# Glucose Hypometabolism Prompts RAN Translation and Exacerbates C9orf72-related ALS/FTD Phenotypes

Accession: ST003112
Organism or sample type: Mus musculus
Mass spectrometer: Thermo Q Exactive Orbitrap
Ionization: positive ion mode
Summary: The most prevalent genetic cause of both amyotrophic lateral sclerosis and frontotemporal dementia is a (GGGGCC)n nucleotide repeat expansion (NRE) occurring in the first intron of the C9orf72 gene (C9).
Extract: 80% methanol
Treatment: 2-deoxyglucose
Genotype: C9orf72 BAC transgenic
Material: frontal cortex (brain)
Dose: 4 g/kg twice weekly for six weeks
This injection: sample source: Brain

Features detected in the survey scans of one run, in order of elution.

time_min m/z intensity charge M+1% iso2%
2.55 277.104 4.9e4 - - -
2.55 282.171 4.8e4 - - -
2.55 225.109 4.2e4 - - -
2.55 167.106 3.6e4 - - -
2.58 153.138 1.2e5 - - -
2.58 374.237 1.1e5 - - -
2.58 306.278 1.0e5 1 21 -
2.58 164.107 1.0e5 - - -
2.58 184.133 9.5e4 - - -
2.58 238.164 4.2e4 - - -
2.58 174.148 4.0e4 - - -
2.58 189.102 3.6e4 - - -
2.58 248.237 3.0e4 - - -
2.60 184.169 2.3e5 1 15 -
2.60 270.217 4.6e4 - - -
2.60 331.204 4.3e4 - - -
2.60 234.206 3.1e4 - - -
2.62 100.075 3.2e5 - - -
2.62 456.279 6.5e4 - - -
2.64 219.083 2.8e5 - - -
2.64 382.242 9.6e4 - - -
2.64 157.083 5.9e4 - - -
2.64 272.221 5.0e4 - - -
2.64 137.081 4.0e4 - - -
2.69 227.175 1.7e5 - - -
2.69 218.211 1.7e5 1 16 -
2.69 133.086 9.1e4 - - -
2.69 233.078 6.6e4 - - -
2.69 253.175 6.3e4 - - -
2.69 177.112 5.8e4 - - -
2.69 256.156 5.7e4 - - -
2.71 166.086 9.2e4 - - -
2.71 137.107 8.3e4 - - -
2.71 330.211 5.4e4 - - -
2.71 313.154 5.4e4 - - -
2.71 145.076 4.3e4 - - -
2.71 215.138 3.7e4 - - -
2.73 128.107 2.5e5 1 9 -
2.73 183.112 1.8e5 - - -
2.73 123.091 9.2e4 - - -
2.73 412.253 6.3e4 - - -
2.73 336.289 3.6e4 - - -
2.73 147.091 3.1e4 - - -
2.73 161.071 3.1e4 - - -
2.76 292.263 4.2e5 1 22 -
2.76 209.138 8.1e4 - - -
2.76 246.206 6.1e4 - - -
2.76 338.216 5.9e4 - - -
2.76 178.089 5.7e4 - - -
2.76 234.221 5.2e4 - - -
2.76 187.107 5.0e4 - - -
2.76 185.128 5.0e4 - - -
2.76 149.074 3.9e4 - - -
2.76 227.127 3.8e4 - - -
2.76 231.119 3.3e4 - - -
2.78 172.096 2.7e5 - - -
2.78 170.117 1.1e5 - - -
2.78 130.122 1.0e5 - - -
2.78 156.102 9.5e4 - - -
2.78 279.137 7.8e4 - - -
2.78 186.221 6.1e4 - - -
2.78 244.034 5.9e4 - - -
2.78 246.221 5.9e4 - - -
2.78 182.092 4.9e4 - - -
2.78 226.083 4.3e4 - - -
2.80 183.149 1.9e5 1 13 -
2.80 139.086 1.8e5 - - -
2.80 129.102 8.9e4 - - -
2.80 133.076 8.1e4 - - -
2.80 169.076 7.2e4 - - -
2.80 175.107 5.2e4 - - -
2.80 160.075 3.6e4 - - -
2.82 228.138 2.9e5 1 17 -
2.82 168.102 7.1e4 - - -
2.82 186.148 6.4e4 - - -
2.82 368.227 5.4e4 - - -
2.82 296.134 4.4e4 - - -
2.82 229.118 3.0e4 - - -
2.82 244.154 3.0e4 - - -
2.84 279.169 2.9e5 1 16 -
2.84 110.060 2.1e5 - - -
2.84 173.128 1.0e5 - - -
2.84 305.152 8.4e4 - - -
2.84 376.189 8.0e4 - - -
2.84 154.086 7.6e4 - - -
2.84 181.133 6.2e4 - - -
2.84 280.138 5.1e4 - - -
2.84 150.055 5.1e4 - - -
2.84 169.097 4.7e4 - - -
2.84 182.081 4.3e4 - - -
2.87 226.180 3.2e5 - - -
2.87 308.257 2.3e5 1 19 -
2.87 183.076 1.9e5 - - -
2.87 200.200 1.8e5 1 15 -
2.87 220.205 1.4e5 1 22 -
2.87 134.081 1.4e5 - - -
2.87 266.173 1.4e5 - - -
2.87 120.081 1.4e5 - - -
2.87 142.086 1.3e5 - - -
2.87 172.205 1.2e5 - - -
2.87 288.216 1.1e5 - - -
2.87 302.243 9.7e4 - - -
2.87 144.102 9.3e4 - - -
2.87 252.159 8.9e4 - - -
2.87 197.128 7.7e4 - - -
2.87 226.216 7.0e4 - - -
2.87 167.154 6.3e4 - - -
2.87 225.134 6.1e4 - - -
2.87 222.148 5.6e4 - - -
2.87 232.205 5.2e4 - - -
2.87 306.242 4.4e4 - - -
2.87 133.072 4.0e4 - - -
2.87 290.247 4.0e4 - - -
2.87 255.169 3.9e4 - - -
2.87 242.211 3.9e4 - - -
2.87 142.159 3.9e4 - - -
2.87 377.315 3.9e4 - - -
2.87 322.273 3.8e4 - - -
2.87 201.123 3.7e4 - - -
2.87 208.205 3.7e4 - - -
2.87 180.174 3.5e4 - - -
2.89 111.091 4.5e5 1 8 -
2.89 169.133 3.8e5 1 8 -
2.89 267.131 3.3e5 1 11 -
2.89 516.298 2.7e5 1 23 -
2.89 165.102 2.2e5 - - -
2.89 133.086 1.9e5 - - -
2.89 89.060 1.8e5 - - -
2.89 227.138 1.7e5 - - -
2.89 323.108 1.6e5 - - -
2.89 480.277 1.6e5 1 34 -
2.89 112.075 1.4e5 - - -
2.89 538.280 1.3e5 - - -
2.89 278.247 1.3e5 1 21 -
2.89 189.052 1.2e5 - - -
2.89 498.287 1.1e5 - - -
2.89 311.196 9.6e4 - - -
2.89 174.112 6.9e4 - - -
2.89 303.202 6.6e4 - - -
2.89 345.180 6.3e4 - - -
2.89 342.238 6.2e4 - - -
2.89 167.106 6.2e4 - - -
2.89 515.314 5.5e4 - - -
2.89 297.126 5.0e4 - - -
2.89 209.128 5.0e4 - - -
2.89 247.096 4.7e4 - - -
2.89 560.261 4.6e4 - - -
2.89 248.200 4.6e4 - - -
2.89 529.293 4.4e4 - - -
2.89 212.129 4.3e4 - - -
2.89 286.201 4.1e4 - - -
2.89 239.138 4.0e4 - - -
2.89 258.206 3.7e4 - - -
2.89 218.190 3.7e4 - - -
2.89 258.242 3.7e4 - - -
2.89 497.302 3.4e4 - - -
2.89 531.308 3.2e4 - - -
2.89 332.242 3.1e4 - - -
2.89 271.165 3.0e4 - - -
2.91 323.224 3.5e5 - - -
2.91 230.174 1.3e5 - - -
2.91 214.143 7.4e4 - - -
2.91 265.154 7.4e4 - - -
2.91 145.097 6.6e4 - - -
2.91 262.216 5.3e4 - - -
2.91 274.200 5.0e4 - - -
2.91 248.163 4.9e4 - - -
2.91 109.076 3.7e4 - - -
2.91 238.143 3.6e4 - - -
2.91 353.231 3.4e4 - - -
2.91 190.107 3.2e4 - - -
2.93 281.095 2.5e5 1 13 -
2.93 263.142 6.5e4 - - -
2.93 248.127 6.0e4 - - -
2.93 168.113 5.0e4 - - -
2.93 234.185 4.2e4 - - -
2.95 250.216 5.2e5 1 18 -
2.95 294.242 7.9e4 - - -
3.00 217.107 1.2e5 - - -
3.02 142.097 1.4e5 - - -
3.04 231.170 1.4e5 - - -
3.04 151.123 4.4e4 - - -
3.07 299.100 3.6e4 - - -
3.11 206.190 3.6e5 1 15 -
3.13 260.185 1.6e5 1 15 -
3.15 298.096 2.9e5 - - -
3.20 88.112 3.3e4 - - -
3.24 123.050 1.0e5 - - -
3.26 220.169 8.7e4 1 15 -
3.28 123.050 1.2e5 - - -
3.30 276.026 5.8e4 - - -
3.30 153.102 3.7e4 - - -
3.32 120.065 9.7e4 - - -
3.32 79.021 5.1e4 - - -
3.34 184.060 2.6e5 - - -
3.34 131.118 5.2e4 - - -
3.34 199.990 4.0e4 - - -
3.37 146.060 4.4e4 - - -
3.39 123.050 3.0e5 - - -
3.39 280.226 2.5e5 1 21 -
3.39 123.061 1.5e5 - - -
3.39 119.060 1.1e5 - - -
3.39 123.064 4.2e4 - - -
3.43 219.174 4.1e5 1 16 -
3.43 192.174 1.5e5 - - -
3.43 123.047 4.2e4 - - -
3.45 159.112 1.2e5 - - -
3.45 234.161 3.6e4 - - -
3.47 124.052 4.0e5 - - -
3.49 161.092 3.1e5 1 6 -
3.51 296.098 4.1e5 1 11 -
3.51 236.200 1.7e5 - - -
3.51 139.123 6.6e4 - - -
3.51 278.211 5.4e4 - - -
3.51 155.053 4.2e4 - - -
3.51 140.143 3.3e4 - - -
3.53 79.041 4.1e4 - - -
3.53 187.180 3.2e4 - - -
3.55 123.051 3.0e5 - - -
3.55 177.065 1.6e5 1 13 -
3.55 144.174 1.3e5 - - -
3.55 144.065 1.0e5 - - -
3.55 157.097 5.2e4 - - -
3.55 120.065 4.7e4 - - -
3.55 97.039 4.5e4 - - -
3.57 154.049 1.9e5 - - -
3.57 175.047 8.6e4 - - -
3.60 185.092 3.5e4 - - -
3.62 202.180 1.1e5 - - -
3.62 206.153 6.9e4 - - -
3.62 158.190 5.2e4 - - -
3.62 235.118 3.5e4 - - -
3.64 126.055 3.2e5 1 6 -
3.64 150.058 8.8e4 - - -
3.66 175.107 3.2e4 - - -
3.68 137.071 1.4e5 - - -
3.68 143.118 9.1e4 - - -
3.68 191.081 8.9e4 - - -
3.68 131.081 8.4e4 - - -
3.68 150.127 6.7e4 - - -
3.71 167.092 1.8e5 1 9 -
3.71 150.077 5.5e4 - - -
3.71 264.195 4.3e4 - - -
3.73 158.092 3.6e4 - - -
3.75 127.086 2.4e5 1 7 -
3.75 162.112 4.8e4 - - -
3.77 147.076 1.9e5 - - -
3.77 288.191 3.2e4 - - -
3.80 170.092 1.1e5 - - -
3.82 141.102 4.6e5 1 9 -
3.82 178.159 1.5e5 - - -
3.82 133.076 8.5e4 - - -
3.82 154.097 4.7e4 - - -
3.82 126.066 4.4e4 - - -
3.84 243.046 6.4e4 - - -
3.84 224.128 4.9e4 - - -
3.84 188.091 3.3e4 - - -
3.86 148.096 2.7e5 1 7 -
3.89 226.020 1.5e5 - - -
3.89 134.071 4.9e4 - - -
3.89 200.128 3.5e4 - - -
3.91 249.126 7.3e4 - - -
3.95 192.138 5.3e4 - - -
3.95 202.216 4.6e4 - - -
3.98 248.002 8.6e4 - - -
3.98 140.070 6.4e4 - - -
4.02 100.039 4.8e4 - - -
4.05 266.211 3.1e5 1 18 -
4.07 118.122 1.8e5 - - -
4.07 256.133 7.6e4 1 21 -
4.07 125.107 6.8e4 - - -
4.07 183.073 5.4e4 - - -
4.09 209.172 2.4e5 - - -
4.09 143.081 1.4e5 - - -
4.09 140.082 9.5e4 - - -
4.09 83.063 3.1e4 - - -
4.11 188.143 3.3e4 - - -
4.14 157.170 4.0e4 - - -
4.18 164.143 3.1e5 1 11 -
4.18 86.023 3.4e4 - - -
4.20 136.112 1.5e5 - - -
4.23 170.081 9.6e4 - - -
4.23 253.198 3.2e4 - - -
4.25 174.148 1.2e5 - - -
4.25 102.066 1.1e5 - - -
4.25 206.991 4.6e4 - - -
4.29 199.080 5.1e5 - - -
4.34 149.071 1.2e5 - - -
4.36 328.211 2.2e5 1 19 -
4.36 252.195 1.9e5 - - -
4.36 130.153 4.4e4 - - -
4.43 252.108 1.5e5 - - -
4.45 167.081 7.8e4 - - -
4.45 216.134 4.4e4 - - -
4.47 178.122 2.3e5 1 10 -
4.47 130.154 7.8e4 - - -
4.47 162.127 6.6e4 - - -
4.47 208.127 4.1e4 - - -
4.47 238.116 3.0e4 - - -
4.50 113.071 1.2e5 - - -
4.50 166.122 3.7e4 - - -
4.56 142.086 7.0e4 - - -
4.56 198.127 3.2e4 - - -
4.59 116.070 3.4e5 1 6 5
4.59 145.097 1.5e5 - - -
4.59 128.070 1.5e5 - - -
4.59 167.079 8.0e4 - - -
4.59 217.154 7.6e4 - - -
4.59 186.127 4.5e4 - - -
4.59 176.143 4.0e4 - - -
4.59 203.150 3.7e4 - - -
4.61 219.108 6.9e4 - - -
4.61 295.164 6.8e4 - - -
4.63 130.154 8.7e4 - - -
4.63 130.155 6.7e4 - - -
4.63 271.111 3.7e4 - - -
4.63 195.157 3.7e4 - - -
4.65 241.090 1.3e5 - - -
4.65 208.990 3.5e4 - - -
4.67 118.122 2.2e5 - - -
4.67 156.998 3.5e4 - - -
4.67 146.081 3.1e4 - - -
4.70 145.072 2.1e5 - - -
4.70 319.064 4.7e4 - - -
4.70 132.076 3.7e4 - - -
4.72 244.154 6.8e4 - - -
4.72 215.053 6.1e4 - - -
4.72 155.154 5.2e4 - - -
4.72 116.082 5.1e4 - - -
4.72 122.547 4.2e4 - - -
4.72 264.159 3.8e4 - - -
4.72 257.149 3.1e4 - - -
4.74 297.082 1.3e5 1 13 -
4.74 174.185 1.0e5 - - -
4.74 284.164 9.9e4 - - -
4.74 266.138 4.0e4 - - -
4.74 267.133 3.0e4 - - -
4.76 194.153 2.5e5 - - -
4.76 447.213 1.0e5 - - -
4.76 257.110 5.5e4 - - -
4.76 235.150 5.4e4 - - -
4.76 406.186 3.4e4 - - -
4.76 162.076 3.2e4 - - -
4.79 250.180 5.1e4 - - -
4.79 83.063 4.0e4 - - -
4.81 111.044 6.9e4 - - -
4.83 240.101 4.1e5 1 17 -
4.83 155.070 2.8e5 1 8 -
4.83 293.170 1.9e5 1 14 -
4.83 279.080 5.4e4 - - -
4.83 199.096 4.6e4 - - -
4.83 308.206 4.4e4 - - -
4.83 262.981 3.5e4 - - -
4.83 278.140 3.0e4 - - -
4.87 201.138 9.0e4 - - -
4.87 222.004 8.6e4 - - -
4.87 314.180 7.0e4 - - -
4.87 200.106 4.5e4 - - -
4.87 151.061 4.4e4 - - -
4.90 232.168 8.3e4 - - -
4.90 180.044 4.2e4 - - -
4.90 248.163 3.4e4 - - -
4.92 215.113 4.7e4 - - -
4.94 139.018 5.4e4 - - -
4.94 170.128 4.1e4 - - -
4.94 185.114 3.7e4 - - -
4.94 148.112 3.2e4 - - -
4.96 377.144 7.5e4 - - -
4.98 193.133 3.6e4 - - -
4.98 138.066 3.0e4 - - -
5.00 232.169 8.3e4 - - -
5.00 144.927 5.4e4 - - -
5.00 136.050 5.4e4 - - -
5.00 135.055 4.8e4 - - -
5.00 208.075 4.2e4 - - -
5.02 372.076 2.8e5 - - -
5.02 164.107 1.5e5 - - -
5.02 371.080 7.9e4 - - -
5.02 188.128 7.2e4 - - -
5.02 182.031 7.1e4 - - -
5.02 143.118 7.0e4 - - -
5.02 182.190 4.5e4 - - -
5.02 152.143 4.2e4 - - -
5.02 377.228 3.2e4 - - -
5.02 255.106 3.2e4 - - -
5.02 537.165 3.2e4 - - -
5.05 248.169 2.0e5 - - -
5.05 210.112 1.4e5 - - -
5.05 111.091 8.6e4 - - -
5.05 200.164 8.0e4 - - -
5.05 193.123 6.0e4 - - -
5.05 154.122 5.7e4 - - -
5.05 115.123 4.2e4 - - -
5.05 184.112 3.9e4 - - -
5.05 758.219 3.6e4 - - -
5.05 203.154 3.5e4 - - -
5.07 203.138 2.6e5 - - -
5.07 137.058 1.1e5 - - -
5.07 116.143 6.0e4 - - -
5.07 494.017 5.9e4 - - -
